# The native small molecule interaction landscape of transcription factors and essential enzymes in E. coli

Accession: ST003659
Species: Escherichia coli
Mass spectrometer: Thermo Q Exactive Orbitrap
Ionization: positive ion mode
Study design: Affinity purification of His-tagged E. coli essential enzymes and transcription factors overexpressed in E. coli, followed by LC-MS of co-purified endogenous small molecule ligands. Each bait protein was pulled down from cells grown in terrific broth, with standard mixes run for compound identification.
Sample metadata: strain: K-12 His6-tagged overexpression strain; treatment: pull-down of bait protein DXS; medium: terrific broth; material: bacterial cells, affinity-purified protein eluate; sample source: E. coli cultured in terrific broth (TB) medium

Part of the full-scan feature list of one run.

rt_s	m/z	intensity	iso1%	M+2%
59	119.120	1.2e6	-	-
59	344.019	1.2e6	-	-
59	203.088	1.2e6	-	-
59	319.135	1.1e6	-	-
59	120.940	1.1e6	-	-
59	409.990	9.3e5	-	-
59	188.909	8.6e5	-	-
59	189.073	8.6e5	-	-
59	267.080	7.6e5	-	-
59	301.062	5.3e5	-	-
59	289.125	4.8e5	-	-
59	393.172	4.3e5	-	-
59	277.125	3.7e5	-	-
59	142.948	3.3e5	-	-
59	141.102	2.7e5	-	-
59	449.198	2.3e5	-	-
59	211.054	2.1e5	-	-
60	292.875	1.6e7	-	-
60	332.868	9.6e6	-	-
60	226.904	7.7e6	-	-
60	398.840	7.0e6	-	-
60	294.872	5.0e6	-	-
60	186.911	3.5e6	-	-
60	376.858	3.4e6	-	-
60	504.803	3.2e6	-	-
60	334.865	2.8e6	-	-
60	228.901	2.4e6	-	-
60	400.836	2.1e6	-	-
60	460.840	2.0e6	-	-
60	456.798	1.8e6	-	-
60	270.893	1.8e6	-	-
60	482.822	1.4e6	-	-
60	440.829	1.4e6	-	-
60	354.876	1.4e6	-	-
60	522.840	1.3e6	-	-
60	438.857	1.2e6	-	-
60	247.114	1.2e6	-	-
60	606.822	1.0e6	-	-
60	500.858	9.9e5	-	-
60	378.854	9.0e5	-	-
60	774.786	7.4e5	-	-
60	311.067	6.4e5	-	-
60	360.863	5.8e5	-	-
60	858.768	5.7e5	-	-
60	416.876	5.3e5	-	-
60	375.162	5.2e5	-	-
60	484.819	5.1e5	-	-
60	205.103	4.0e5	-	-
60	692.801	3.7e5	-	-
60	151.034	3.6e5	-	-
60	964.731	3.3e5	-	-
60	321.151	2.7e5	-	-
60	225.070	2.7e5	-	-
60	181.100	2.6e5	-	-
62	286.060	3.9e6	-	-
62	438.832	3.1e6	-	-
62	136.112	2.0e6	11	-
62	266.943	1.8e6	-	-
62	173.078	1.8e6	-	-
62	246.068	1.7e6	-	-
62	610.767	1.6e6	-	-
62	544.796	1.4e6	-	-
62	171.062	1.2e6	-	-
62	544.822	1.2e6	-	-
62	566.804	1.1e6	-	-
62	310.933	1.0e6	-	-
62	291.140	9.7e5	-	-
62	690.803	9.0e5	-	-
62	628.804	8.1e5	-	-
62	506.801	8.0e5	-	-
62	266.896	8.0e5	-	-
62	129.052	7.6e5	-	-
62	588.785	6.7e5	-	-
62	650.760	6.7e5	-	-
62	650.785	6.3e5	-	-
62	584.838	6.1e5	-	-
62	546.793	5.5e5	-	-
62	195.060	5.5e5	-	-
62	540.897	5.5e5	-	-
62	672.768	5.5e5	-	-
62	712.785	5.4e5	-	-
62	372.860	5.4e5	-	-
62	694.749	5.3e5	-	-
62	1110.714	4.7e5	-	-
62	333.151	4.5e5	-	-
62	1026.733	4.5e5	-	-
62	756.749	4.4e5	-	-
62	462.837	4.4e5	-	-
62	193.044	4.2e5	-	-
62	159.062	4.1e5	-	-
62	906.678	3.9e5	-	-
62	630.802	3.8e5	-	-
62	734.767	3.8e5	-	-
62	394.915	3.7e5	-	-
62	335.167	3.6e5	-	-
62	608.820	3.2e5	-	-
62	377.177	3.2e5	-	-
62	1132.696	2.6e5	-	-
62	621.918	2.2e5	-	-
62	460.012	2.0e5	-	-
